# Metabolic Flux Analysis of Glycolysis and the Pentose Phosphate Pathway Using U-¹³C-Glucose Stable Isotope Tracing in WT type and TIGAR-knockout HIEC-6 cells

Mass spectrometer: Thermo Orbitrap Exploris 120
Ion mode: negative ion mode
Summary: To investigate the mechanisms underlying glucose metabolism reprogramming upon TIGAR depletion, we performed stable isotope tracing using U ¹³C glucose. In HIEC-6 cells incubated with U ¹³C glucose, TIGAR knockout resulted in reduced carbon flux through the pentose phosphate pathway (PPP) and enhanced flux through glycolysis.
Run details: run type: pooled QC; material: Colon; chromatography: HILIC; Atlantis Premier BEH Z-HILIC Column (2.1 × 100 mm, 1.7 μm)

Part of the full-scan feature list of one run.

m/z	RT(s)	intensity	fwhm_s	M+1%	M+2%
313.9332	342	3.3e4	15	-	-
315.9300	342	3.2e4	14	-	-
534.9169	342	2.8e4	9	-	-
190.9860	342	2.2e5	30	-	-
451.9284	342	3.5e4	23	-	-
645.8471	342	3.0e4	7	-	-
269.1394	342	2.8e4	4	-	-
317.2850	342	3.0e4	9	-	-
492.8302	342	2.9e4	6	-	-
99.9257	343	2.4e5	1	-	-
118.9183	343	2.2e5	1	-	-
563.8432	343	4.2e4	4	-	-
273.8905	343	3.3e4	6	-	-
348.8754	343	3.3e4	8	-	-
392.9767	343	3.0e4	13	-	-
745.8264	343	3.2e4	4	-	-
200.8513	343	3.1e4	18	-	-
414.9561	343	2.9e4	3	-	-
332.7947	343	2.8e4	10	-	-
76.9700	344	4.7e4	5	-	-
541.9912	344	3.4e4	2	-	-
378.9829	344	3.3e4	7	-	-
178.8923	344	3.1e4	10	-	-
397.8734	344	3.8e4	5	-	-
309.1745	344	2.9e4	7	-	-
566.8372	344	2.7e4	8	-	-
177.9031	344	3.0e5	9	-	-
377.9852	345	8.8e4	25	-	-
335.9748	345	4.9e4	23	-	-
134.8972	345	4.0e4	8	-	-
116.9309	345	8.5e4	4	-	-
212.9286	345	2.9e4	3	-	-
388.8888	346	3.8e4	10	-	-
112.0153	346	3.0e4	4	-	-
511.8659	346	2.9e4	4	-	-
342.7981	346	2.8e4	5	-	-
412.9154	346	3.8e4	24	-	-
371.9267	346	3.3e4	48	-	-
76.9699	346	5.9e4	3	-	-
494.9185	346	3.5e4	3	-	-
